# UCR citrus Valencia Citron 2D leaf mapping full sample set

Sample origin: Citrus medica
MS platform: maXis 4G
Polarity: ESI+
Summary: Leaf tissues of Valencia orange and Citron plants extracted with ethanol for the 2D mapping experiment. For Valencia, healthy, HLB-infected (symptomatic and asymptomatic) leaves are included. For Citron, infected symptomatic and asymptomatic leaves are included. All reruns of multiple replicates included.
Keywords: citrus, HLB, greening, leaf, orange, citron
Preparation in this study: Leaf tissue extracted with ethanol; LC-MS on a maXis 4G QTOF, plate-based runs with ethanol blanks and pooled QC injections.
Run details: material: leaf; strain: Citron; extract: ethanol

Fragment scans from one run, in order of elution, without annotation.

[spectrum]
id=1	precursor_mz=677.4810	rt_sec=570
Ion m/z	Int. (%)
163.0513	5.05
282.9918	3.83
287.1068	4.70
365.9261	4.01
373.0747	3.49
527.3722	4.70
563.2023	4.18
674.4998	3.49
674.9824	3.49
677.4821	100.00

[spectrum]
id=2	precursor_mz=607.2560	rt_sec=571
Ion m/z	Int. (%)
431.2041	4.44
447.2390	4.74
475.2182	15.69
476.2185	6.81
492.2202	4.96
502.2362	7.48
547.2361	18.58
548.2399	13.99
605.2554	4.96
607.2585	100.00

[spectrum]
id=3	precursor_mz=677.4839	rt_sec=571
Ion m/z	Int. (%)
273.0638	5.90
273.1478	5.38
464.1277	12.56
486.8489	5.64
533.2626	5.90
545.3786	5.38
547.8956	5.64
615.7388	5.90
656.0273	7.43
677.4820	100.00

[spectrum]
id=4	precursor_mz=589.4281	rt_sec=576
Ion m/z	Int. (%)
117.9574	6.09
138.8254	7.37
245.9241	7.69
361.9178	7.05
419.2575	5.45
445.8614	9.61
470.1546	4.81
506.1815	5.77
546.4171	6.73
589.4362	100.00

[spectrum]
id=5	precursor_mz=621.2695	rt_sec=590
Ion m/z	Int. (%)
462.2047	15.76
463.2126	16.75
492.1418	15.27
492.2372	30.05
502.2462	27.59
503.2209	15.76
547.2368	83.25
548.1704	17.24
548.2432	85.69
621.2732	100.00

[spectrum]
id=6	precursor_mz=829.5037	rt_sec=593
Ion m/z	Int. (%)
269.1895	6.82
323.1639	6.82
453.0253	6.43
507.4053	8.38
508.4004	8.77
519.2893	8.97
551.2803	6.82
554.2928	7.41
590.9431	6.04
829.5075	100.00

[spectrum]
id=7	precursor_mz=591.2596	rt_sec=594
Ion m/z	Int. (%)
415.1971	11.44
475.2180	8.45
487.2506	14.71
488.2556	11.72
531.2506	7.22
532.2527	8.31
575.2638	24.79
576.2707	9.27
589.2477	11.85
591.2613	100.00

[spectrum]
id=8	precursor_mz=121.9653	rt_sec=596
Ion m/z	Int. (%)
119.0285	10.88
121.9646	100.00

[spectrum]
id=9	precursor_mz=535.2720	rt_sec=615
Ion m/z	Int. (%)
405.2024	5.03
419.2206	5.60
433.1984	5.84
434.2482	5.28
435.2529	9.74
447.2180	12.26
448.2292	6.57
507.2773	7.31
508.2784	3.90
535.2687	100.00

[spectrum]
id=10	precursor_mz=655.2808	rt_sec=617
Ion m/z	Int. (%)
422.2136	16.33
436.2247	27.00
461.2370	19.67
479.2070	16.00
495.2322	23.67
551.2598	16.33
565.2469	16.66
567.2286	26.00
582.2614	15.33
655.2739	100.00

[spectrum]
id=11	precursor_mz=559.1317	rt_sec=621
Ion m/z	Int. (%)
136.0854	3.71
155.0188	4.23
171.0407	4.61
208.0318	3.71
225.0337	3.84
372.0918	6.53
373.0970	7.30
443.0136	4.48
510.3138	3.97
559.1306	100.00

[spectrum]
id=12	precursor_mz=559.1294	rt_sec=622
Ion m/z	Int. (%)
228.0424	2.85
299.0638	2.85
354.1377	3.40
355.0826	3.62
371.0973	7.68
372.0908	3.07
373.0911	5.49
374.1035	4.28
437.0363	2.96
559.1299	100.00

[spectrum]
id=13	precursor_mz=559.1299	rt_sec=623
Ion m/z	Int. (%)
227.0333	11.16
231.1654	9.30
250.0303	10.24
287.0083	6.98
345.8665	7.90
372.1010	10.24
373.1053	9.77
497.7839	7.90
499.1595	6.05
559.1328	100.00

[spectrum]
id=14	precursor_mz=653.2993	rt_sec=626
Ion m/z	Int. (%)
421.2314	17.94
436.1849	13.62
449.2266	11.30
463.2054	10.96
503.2323	41.87
521.2438	18.27
537.2473	14.28
565.2397	100.00
566.2551	19.27
653.2943	67.77

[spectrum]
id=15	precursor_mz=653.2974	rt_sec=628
Ion m/z	Int. (%)
452.2313	7.06
479.2491	4.61
493.2631	4.99
503.2418	19.85
504.2524	4.89
537.2463	4.89
565.2422	61.33
566.2476	12.04
567.2500	4.99
653.2970	100.00

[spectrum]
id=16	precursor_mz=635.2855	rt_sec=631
Ion m/z	Int. (%)
418.1746	9.80
446.2131	18.09
447.2194	26.88
475.2200	16.33
476.2110	14.07
501.2273	10.55
547.2601	13.06
548.2415	11.05
575.2619	49.24
635.2903	100.00

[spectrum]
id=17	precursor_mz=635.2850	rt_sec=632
Ion m/z	Int. (%)
446.2188	7.48
447.2153	9.68
547.2540	14.20
548.2650	8.51
561.2484	5.55
575.2679	22.33
576.2639	9.81
604.2769	6.20
607.2966	10.45
635.2855	100.00

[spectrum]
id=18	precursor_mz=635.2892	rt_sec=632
Ion m/z	Int. (%)
445.2037	5.07
460.1842	6.49
474.2135	6.37
519.2054	8.49
561.2545	5.66
575.2692	21.23
576.2676	11.68
607.2858	14.39
632.4374	6.49
635.2841	100.00

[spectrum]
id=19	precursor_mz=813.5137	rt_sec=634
Ion m/z	Int. (%)
81.0795	6.16
115.0395	5.60
218.9912	4.85
243.0722	4.66
314.2483	5.41
335.2443	7.09
497.9361	5.78
519.2925	16.42
535.2774	8.40
813.5134	100.00

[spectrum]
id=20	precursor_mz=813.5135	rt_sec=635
Ion m/z	Int. (%)
227.9913	6.73
353.2285	6.53
423.1963	5.31
444.1931	7.76
519.2982	24.49
535.2969	5.31
569.7131	5.51
743.4373	8.16
754.4117	5.31
813.5122	100.00

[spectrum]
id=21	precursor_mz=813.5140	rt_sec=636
Ion m/z	Int. (%)
214.1713	4.11
259.2006	5.49
261.1997	3.57
333.9859	4.66
519.2971	10.57
521.2996	3.70
535.2758	6.86
564.8223	4.11
664.1327	3.70
813.5139	100.00

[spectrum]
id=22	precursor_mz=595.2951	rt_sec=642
Ion m/z	Int. (%)
377.1626	22.94
421.2332	16.52
449.1913	16.97
450.1945	24.77
523.3054	18.81
549.2604	20.18
560.2376	16.05
564.2512	24.77
577.2667	16.97
595.2950	100.00

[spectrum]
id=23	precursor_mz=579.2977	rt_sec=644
Ion m/z	Int. (%)
407.2001	2.50
421.2014	3.60
449.2425	2.58
460.2255	5.52
461.2287	7.80
507.2697	2.46
533.2598	2.83
561.2860	17.85
562.2936	5.48
579.2990	100.00

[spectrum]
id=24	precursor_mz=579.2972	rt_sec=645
Ion m/z	Int. (%)
405.2039	1.91
421.2342	2.04
435.2172	2.20
460.2238	5.75
461.2307	2.34
462.2353	2.39
463.2141	2.34
561.2807	13.75
562.2889	3.33
579.2972	100.00

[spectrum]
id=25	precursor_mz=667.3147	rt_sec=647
Ion m/z	Int. (%)
123.1138	15.27
335.1872	15.64
452.2119	31.64
493.2561	23.63
503.2388	36.35
565.2427	100.00
566.2538	34.55
594.2863	16.37
645.7469	14.18
667.3149	60.35

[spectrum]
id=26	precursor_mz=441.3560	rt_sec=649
Ion m/z	Int. (%)
123.0411	7.48
138.0266	8.27
184.8762	9.84
207.0651	7.87
275.1249	7.09
293.1559	12.21
319.9739	7.48
385.2374	9.06
439.2429	8.27
441.3550	100.00

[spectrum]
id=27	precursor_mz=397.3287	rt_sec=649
Ion m/z	Int. (%)
195.9421	11.94
202.9694	4.84
212.0565	5.81
331.7962	7.10
375.0229	4.52
395.1777	7.10
395.3152	6.45
397.3285	100.00

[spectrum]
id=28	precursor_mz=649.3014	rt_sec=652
Ion m/z	Int. (%)
433.2043	8.97
447.2118	5.79
474.2003	5.86
475.2133	7.51
547.2705	9.04
575.2661	17.13
576.2686	8.72
577.2664	4.52
621.3112	6.68
649.3000	100.00

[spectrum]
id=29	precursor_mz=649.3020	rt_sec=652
Ion m/z	Int. (%)
431.1900	3.98
446.2180	4.27
461.2033	2.62
474.2058	10.08
519.2337	3.47
575.2668	20.32
576.2658	4.55
577.2857	3.81
622.3120	2.85
649.3021	100.00

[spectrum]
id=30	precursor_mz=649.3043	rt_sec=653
Ion m/z	Int. (%)
417.1564	5.69
420.2021	5.69
431.1934	6.54
433.2004	8.68
445.2036	9.39
474.2026	5.98
505.2231	6.12
575.2660	11.10
577.2766	6.12
649.3036	100.00

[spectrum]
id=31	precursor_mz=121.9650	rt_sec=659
Ion m/z	Int. (%)
108.9334	12.74
112.9681	6.95
121.9636	100.00

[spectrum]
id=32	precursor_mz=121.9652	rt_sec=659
Ion m/z	Int. (%)
100.9469	9.51
116.9766	8.45
121.9648	100.00

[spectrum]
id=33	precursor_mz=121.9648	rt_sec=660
Ion m/z	Int. (%)
98.9364	6.81
103.9540	5.73
121.9640	100.00

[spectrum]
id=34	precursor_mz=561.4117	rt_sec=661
Ion m/z	Int. (%)
149.1293	5.84
168.0353	6.35
317.2566	6.85
478.2806	6.60
512.0042	10.91
526.0924	5.84
558.3855	8.63
559.4913	7.87
559.5169	9.64
561.4086	100.00

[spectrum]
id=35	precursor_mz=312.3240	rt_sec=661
Ion m/z	Int. (%)
142.9521	14.28
148.0807	7.14
209.1188	12.50
218.8707	11.16
225.0709	8.04
230.1282	6.70
312.3255	100.00

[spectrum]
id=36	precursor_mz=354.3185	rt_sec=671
Ion m/z	Int. (%)
82.9427	11.71
87.0444	14.87
121.0589	12.16
125.0283	12.61
131.0903	15.32
295.2843	15.32
313.2974	19.82
330.2961	12.16
331.3019	100.00
349.3245	13.96

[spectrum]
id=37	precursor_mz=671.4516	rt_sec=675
Ion m/z	Int. (%)
335.1832	21.37
335.2290	4.54
336.1866	8.08
391.2120	21.89
423.2428	5.05
429.1761	5.05
650.3052	4.38
668.2206	5.05
668.2943	5.89
671.4462	100.00

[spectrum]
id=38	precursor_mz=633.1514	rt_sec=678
Ion m/z	Int. (%)
223.0659	10.23
225.0418	7.44
277.1839	4.34
301.0648	7.13
371.1060	5.47
373.1011	16.94
374.0945	5.47
448.1100	4.96
613.4802	4.96
633.1498	100.00

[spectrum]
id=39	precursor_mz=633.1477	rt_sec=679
Ion m/z	Int. (%)
188.0230	3.67
208.0279	5.06
259.2479	4.30
270.9904	4.30
277.1769	3.92
373.0973	4.05
444.3599	3.92
445.1235	4.68
631.4756	4.18
633.1519	100.00

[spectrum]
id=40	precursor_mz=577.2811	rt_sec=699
Ion m/z	Int. (%)
406.2138	19.53
421.2376	25.98
461.1959	20.47
476.2196	17.72
488.2211	14.78
503.2469	65.33
504.2522	24.07
549.2861	86.62
550.2892	30.42
577.2798	100.00

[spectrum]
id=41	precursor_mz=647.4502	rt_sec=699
Ion m/z	Int. (%)
167.0740	5.02
313.2747	4.34
335.1805	36.08
391.2069	19.41
485.8468	4.11
547.4097	5.25
606.9891	4.34
643.3615	5.02
644.4535	5.48
647.4518	100.00

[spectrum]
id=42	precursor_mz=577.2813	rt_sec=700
Ion m/z	Int. (%)
391.1962	16.39
421.2419	22.13
461.2025	25.20
488.2214	17.21
503.2457	70.07
504.2602	21.11
505.2587	12.92
549.2906	72.31
550.2974	30.93
577.2805	100.00

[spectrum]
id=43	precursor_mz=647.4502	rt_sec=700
Ion m/z	Int. (%)
94.0732	8.95
137.0607	7.46
184.8986	10.45
211.0934	8.06
335.1848	8.36
436.9481	7.46
439.2347	6.87
513.3508	7.76
625.4941	8.06
647.4525	100.00

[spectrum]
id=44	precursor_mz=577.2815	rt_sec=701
Ion m/z	Int. (%)
391.1892	6.37
421.2369	16.37
434.2534	6.54
477.2622	7.09
503.2436	29.10
504.2411	8.73
549.2862	41.82
550.2863	15.45
575.3555	6.37
577.2828	100.00

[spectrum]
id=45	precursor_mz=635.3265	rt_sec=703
Ion m/z	Int. (%)
416.1891	7.71
417.2511	7.71
445.1982	11.58
447.2166	19.29
461.2245	15.43
472.4412	8.36
533.2527	11.90
561.2782	21.55
564.2979	16.08
635.3193	100.00

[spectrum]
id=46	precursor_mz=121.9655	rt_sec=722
Ion m/z	Int. (%)
121.9657	100.00

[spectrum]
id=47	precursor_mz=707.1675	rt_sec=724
Ion m/z	Int. (%)
225.0491	11.62
283.0434	5.28
344.9805	7.39
371.1037	16.37
372.1040	5.81
446.1285	5.81
447.1224	5.98
467.1862	5.28
506.2127	7.57
707.1699	100.00

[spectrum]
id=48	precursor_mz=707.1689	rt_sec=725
Ion m/z	Int. (%)
223.0640	2.51
225.0452	2.45
371.1114	4.17
372.1042	2.94
373.1078	4.23
374.1043	3.07
431.0806	3.49
445.1301	4.60
446.1178	2.51
707.1699	100.00

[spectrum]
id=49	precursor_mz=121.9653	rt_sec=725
Ion m/z	Int. (%)
103.9572	5.42
119.9537	4.34
121.9652	100.00

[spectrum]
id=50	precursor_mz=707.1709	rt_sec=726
Ion m/z	Int. (%)
207.8834	4.17
224.0651	4.58
239.1352	3.00
286.0158	3.08
300.0709	4.25
371.0898	4.92
373.1107	4.42
431.0840	3.83
447.1274	4.08
707.1695	100.00

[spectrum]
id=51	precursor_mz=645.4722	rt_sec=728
Ion m/z	Int. (%)
153.0587	7.17
225.1155	7.74
249.9710	6.02
313.2673	7.17
333.2041	16.61
334.2112	8.02
457.2020	6.59
519.3592	6.02
519.3977	6.02
645.4742	100.00

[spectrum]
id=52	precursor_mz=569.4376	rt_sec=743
Ion m/z	Int. (%)
181.0885	10.31
267.0282	7.81
292.9428	9.69
295.1053	7.19
312.1940	7.81
338.1777	8.12
448.8647	5.94
508.8539	9.38
567.3860	8.44
569.4370	100.00

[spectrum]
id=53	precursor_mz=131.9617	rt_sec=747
Ion m/z	Int. (%)
85.0409	7.71
121.9674	100.00
122.9581	18.65

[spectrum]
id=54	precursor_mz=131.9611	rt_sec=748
Ion m/z	Int. (%)
79.9947	8.65
86.0969	10.72
111.0199	10.03
118.9506	7.61
121.9644	100.00
122.9656	6.92
123.9680	8.31

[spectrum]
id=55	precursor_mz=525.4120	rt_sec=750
Ion m/z	Int. (%)
87.9872	7.77
121.1000	7.51
123.0411	5.44
132.9860	6.99
237.1087	5.70
260.9164	5.96
426.6989	9.58
439.0714	6.22
449.2815	6.48
525.4139	100.00

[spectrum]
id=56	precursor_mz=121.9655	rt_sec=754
Ion m/z	Int. (%)
103.9556	3.31
105.0647	2.31
114.9788	8.43
117.9685	3.47
119.0094	5.12
121.9658	100.00

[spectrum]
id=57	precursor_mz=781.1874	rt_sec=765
Ion m/z	Int. (%)
149.0478	6.30
299.0566	4.63
300.0608	5.76
355.0687	5.60
371.1047	4.31
374.0963	4.58
429.0910	4.20
446.1219	4.42
779.4989	4.42
781.1875	100.00

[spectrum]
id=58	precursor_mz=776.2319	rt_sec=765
Ion m/z	Int. (%)
223.0648	47.53
225.0400	47.53
285.0072	69.78
297.0851	57.42
299.0569	69.78
355.0694	95.07
356.0725	50.63
360.0327	51.86
371.0993	100.00
445.1194	54.93

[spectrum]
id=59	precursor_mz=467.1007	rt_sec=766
Ion m/z	Int. (%)
137.0207	8.18
161.0442	5.55
162.9176	7.60
225.9689	7.89
273.1543	8.48
329.1740	7.31
343.2325	8.48
406.4072	7.02
465.2520	6.73
467.1010	100.00

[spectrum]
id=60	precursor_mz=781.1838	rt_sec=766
Ion m/z	Int. (%)
223.0626	4.26
285.0091	9.05
297.0844	6.99
299.0675	6.01
301.0519	5.78
359.0337	4.11
371.1018	7.91
372.0934	6.01
373.1007	5.02
781.1859	100.00

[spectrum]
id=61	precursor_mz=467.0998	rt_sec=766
Ion m/z	Int. (%)
80.9473	8.15
173.0419	10.37
181.0902	7.04
217.0216	8.89
282.1008	6.67
295.7887	8.15
336.9911	8.89
391.8473	12.96
439.7641	9.63
467.0977	100.00

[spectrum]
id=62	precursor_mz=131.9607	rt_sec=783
Ion m/z	Int. (%)
86.0948	10.10
97.0114	7.49
103.9493	5.21
109.0189	5.86
121.9644	100.00
131.9639	14.66

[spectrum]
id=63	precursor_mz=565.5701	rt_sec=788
Ion m/z	Int. (%)
193.0835	6.90
281.2968	12.77
282.2811	92.19
283.2810	11.24
299.3045	20.06
309.3311	8.56
310.3132	100.00
311.3145	6.13
327.3406	14.31
565.5726	64.75

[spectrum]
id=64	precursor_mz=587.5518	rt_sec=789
Ion m/z	Int. (%)
149.0714	1.48
163.0517	1.03
176.0778	1.14
185.0510	1.77
201.0389	1.42
248.8593	1.42
288.8946	1.20
444.3558	1.20
527.3770	1.42
587.5539	100.00

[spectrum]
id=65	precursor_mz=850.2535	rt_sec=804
Ion m/z	Int. (%)
223.0594	62.40
225.0432	64.70
285.0118	100.00
299.0619	96.78
355.0704	95.41
356.0689	56.88
359.0281	58.69
371.0989	90.82
372.1049	55.96
445.1221	50.44

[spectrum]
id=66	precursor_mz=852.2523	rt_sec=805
Ion m/z	Int. (%)
223.0667	67.43
225.0437	64.75
285.0138	56.69
299.0637	72.80
355.0712	100.00
356.0698	27.59
359.0308	29.88
371.1041	70.90
372.1021	54.79
445.1186	78.56

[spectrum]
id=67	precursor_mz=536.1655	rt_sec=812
Ion m/z	Int. (%)
167.0539	19.81
281.0473	11.58
299.0625	100.00
300.0599	25.90
359.0304	21.03
415.0345	28.81
503.1098	30.18
504.1080	16.31
519.1339	11.74
520.1365	16.31

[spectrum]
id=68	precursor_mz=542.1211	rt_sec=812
Ion m/z	Int. (%)
163.0786	12.70
223.0900	8.89
264.0793	9.84
268.9986	10.47
283.0482	10.79
295.1153	8.89
309.1268	8.57
418.0292	11.42
540.1771	8.89
542.1185	100.00

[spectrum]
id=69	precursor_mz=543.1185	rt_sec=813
Ion m/z	Int. (%)
80.0295	3.03
149.0416	2.80
283.1260	2.58
299.0602	2.58
490.0147	2.80
507.0909	3.03
509.1858	2.91
540.5294	3.36
541.1203	100.00
543.1199	33.64

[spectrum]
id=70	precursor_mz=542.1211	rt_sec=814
Ion m/z	Int. (%)
190.9014	24.64
215.9986	19.01
216.0933	16.90
282.0461	16.90
301.0632	37.32
302.0590	23.94
309.1752	21.12
342.1763	24.64
397.9965	24.64
542.1210	100.00

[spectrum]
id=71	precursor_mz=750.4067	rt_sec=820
Ion m/z	Int. (%)
219.0933	9.34
331.1448	5.32
333.0680	9.03
487.1927	5.32
693.3462	12.25
695.3522	6.02
709.3814	100.00
710.3774	29.93
711.3843	39.45
712.3985	6.52

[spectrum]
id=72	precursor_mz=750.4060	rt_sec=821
Ion m/z	Int. (%)
219.0927	7.46
331.1409	7.97
387.2189	6.21
449.1317	5.87
471.1482	10.99
693.3550	17.20
709.3800	100.00
710.3822	40.70
711.3806	39.09
712.3851	26.51

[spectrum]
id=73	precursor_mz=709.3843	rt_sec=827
Ion m/z	Int. (%)
175.1003	11.52
237.0396	11.93
331.1559	10.70
466.1705	12.76
521.2197	11.93
625.4935	11.93
638.3291	12.76
693.3493	22.22
694.3501	27.15
709.3857	100.00

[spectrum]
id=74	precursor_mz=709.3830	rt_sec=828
Ion m/z	Int. (%)
369.0954	14.86
387.2028	12.32
410.2418	12.68
450.1939	13.05
471.1498	15.22
523.2015	15.58
693.3475	30.44
694.3491	15.58
707.0765	12.32
709.3801	100.00

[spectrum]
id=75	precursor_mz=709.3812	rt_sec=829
Ion m/z	Int. (%)
191.1413	15.48
373.1966	10.97
471.1447	14.20
473.1759	8.71
487.1823	11.29
489.1736	16.77
677.2894	9.03
693.3455	17.10
695.3591	12.59
709.3777	100.00

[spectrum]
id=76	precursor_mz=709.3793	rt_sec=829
Ion m/z	Int. (%)
175.1090	7.38
176.0654	10.24
209.0592	7.62
305.2452	8.33
489.1854	13.10
637.2927	16.66
642.6934	8.09
694.3512	13.33
695.3790	9.52
709.3802	100.00

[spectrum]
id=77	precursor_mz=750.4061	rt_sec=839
Ion m/z	Int. (%)
173.1290	10.56
301.0248	9.52
331.1459	12.21
387.2145	10.77
693.3572	16.15
694.3605	9.94
709.3773	100.00
710.3882	65.43
711.3876	47.41
712.3818	29.61

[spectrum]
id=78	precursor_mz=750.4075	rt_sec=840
Ion m/z	Int. (%)
448.1232	4.49
680.3204	8.36
693.3561	5.73
694.3419	11.92
695.3608	7.43
709.3798	100.00
709.5291	5.42
710.3873	22.91
711.3777	28.64
712.3880	15.01

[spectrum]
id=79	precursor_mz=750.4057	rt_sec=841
Ion m/z	Int. (%)
219.0970	17.43
319.0342	18.26
471.1516	22.00
693.3545	31.96
695.3450	14.53
709.3789	100.00
710.3890	46.07
711.3823	68.07
712.3966	36.11
747.6442	18.68

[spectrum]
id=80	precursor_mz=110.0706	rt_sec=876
Ion m/z	Int. (%)
79.9953	13.37
88.0070	12.07
97.0107	25.00
98.9549	9.91
110.0694	100.00

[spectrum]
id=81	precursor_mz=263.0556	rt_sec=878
Ion m/z	Int. (%)
121.9602	14.62
139.9819	9.88
144.9789	32.42
181.0012	100.00
183.0007	16.99
191.0016	22.13
204.0156	61.28
222.0131	10.67
261.0807	11.07
263.0580	15.01

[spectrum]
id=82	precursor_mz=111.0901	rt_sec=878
Ion m/z	Int. (%)
88.0040	33.33
89.0014	10.65
93.0430	3.78
97.0093	22.34
106.0133	18.21
107.0129	8.94
109.0107	12.37
111.0921	100.00

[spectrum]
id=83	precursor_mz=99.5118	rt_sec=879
Ion m/z	Int. (%)
80.9443	3.35
88.0023	27.78
89.0003	3.91
97.0088	100.00
98.0062	16.48

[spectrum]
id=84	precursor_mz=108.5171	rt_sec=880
Ion m/z	Int. (%)
87.0023	11.37
87.0382	8.36
88.0033	11.37
98.0138	100.00
106.0137	18.40

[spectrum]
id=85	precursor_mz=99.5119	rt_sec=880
Ion m/z	Int. (%)
78.9976	6.56
79.9961	3.93
88.0036	58.35
88.0461	2.85
89.0012	14.59
91.0053	3.63
97.0090	100.00
97.0992	2.08
98.0065	37.50

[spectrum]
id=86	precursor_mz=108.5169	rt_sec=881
Ion m/z	Int. (%)
77.9955	12.63
80.9308	25.66
87.0030	9.67
88.0138	16.36
94.0093	14.50
96.0089	26.76
97.0105	22.30
98.0138	100.00
98.9403	10.03
100.0112	11.90

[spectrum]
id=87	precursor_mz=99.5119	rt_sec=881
Ion m/z	Int. (%)
78.9983	14.98
87.0055	2.58
88.0041	41.31
89.0018	12.31
93.0005	2.48
97.0092	100.00
98.0059	36.55

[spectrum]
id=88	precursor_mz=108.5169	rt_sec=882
Ion m/z	Int. (%)
77.9983	17.02
80.9388	6.92
87.0032	100.00
88.0055	8.25
91.0002	8.51
94.0105	8.51
96.0082	66.21
98.0144	20.74
98.9436	7.71
105.0126	16.22

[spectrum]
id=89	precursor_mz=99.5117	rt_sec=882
Ion m/z	Int. (%)
74.9357	2.39
83.9960	3.58
87.0035	21.63
88.0041	27.25
89.0036	6.93
94.9423	3.46
96.0081	18.04
97.0084	100.00
98.0059	12.78

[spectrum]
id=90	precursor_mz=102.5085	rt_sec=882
Ion m/z	Int. (%)
79.0170	39.48
87.9828	8.11
88.0228	100.00
89.0355	4.61
90.9994	50.00
91.9995	5.70
92.9481	5.26
97.0272	43.43
100.0046	14.48
101.0046	10.96

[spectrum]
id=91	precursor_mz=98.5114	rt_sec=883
Ion m/z	Int. (%)
77.9981	11.43
86.0069	5.77
87.0042	79.54
88.0039	23.10
89.0028	3.93
90.9462	7.74
95.0108	3.93
95.9776	3.81
96.0084	100.00
97.0094	48.73

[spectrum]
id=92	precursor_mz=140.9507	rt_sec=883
Ion m/z	Int. (%)
98.9746	33.45
107.9454	5.50
113.9639	6.57
116.9873	10.08
117.9376	6.72
118.0304	5.80
128.9495	8.70
130.9649	12.83
131.9742	7.18
140.9511	100.00

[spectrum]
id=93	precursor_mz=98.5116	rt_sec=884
Ion m/z	Int. (%)
78.9978	4.79
82.9949	2.23
87.0039	89.94
87.1047	2.63
88.0046	15.48
88.0231	2.39
95.0131	5.19
96.0099	100.00
97.0089	38.94

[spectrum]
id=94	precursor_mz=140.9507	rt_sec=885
Ion m/z	Int. (%)
98.9752	11.11
106.9466	5.40
112.9557	7.10
116.9851	18.82
118.0359	7.71
129.9455	4.94
129.9638	5.25
131.9725	6.48
135.0128	5.09
140.9508	100.00

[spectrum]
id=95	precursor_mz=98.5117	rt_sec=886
Ion m/z	Int. (%)
78.0030	3.47
86.0053	14.66
87.0037	100.00
88.0032	4.25
88.0220	7.33
90.9456	2.84
95.0117	8.67
96.0094	92.53
96.0960	3.23
97.0098	12.77

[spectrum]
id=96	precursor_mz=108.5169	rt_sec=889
Ion m/z	Int. (%)
77.9971	7.36
86.0024	6.70
87.0034	89.70
95.0090	4.42
96.0084	100.00
97.0258	19.68
98.0241	4.28
99.0115	4.28
105.0151	9.64
106.0339	10.71

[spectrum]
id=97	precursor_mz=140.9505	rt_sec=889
Ion m/z	Int. (%)
98.9756	24.91
101.0069	8.09
108.0089	11.65
116.9856	34.30
117.9652	9.06
118.0320	8.42
118.9368	17.80
131.9518	10.03
136.9389	9.06
140.9527	100.00

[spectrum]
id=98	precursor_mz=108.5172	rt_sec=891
Ion m/z	Int. (%)
86.0070	13.56
87.0040	100.00
95.0121	3.68
96.0084	51.76
97.0270	21.90
98.0151	5.23
99.9509	8.72
100.9418	5.62
105.0109	9.50
106.0336	14.92

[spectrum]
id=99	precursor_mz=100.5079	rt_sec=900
Ion m/z	Int. (%)
77.9984	5.34
87.0041	100.00
88.0071	13.88
90.9471	35.23
91.9441	8.90
96.0129	39.14
97.0080	17.80

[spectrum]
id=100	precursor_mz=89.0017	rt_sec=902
Ion m/z	Int. (%)
77.9976	10.19
82.9987	3.31
85.0046	2.80
87.0039	100.00
89.0000	4.46
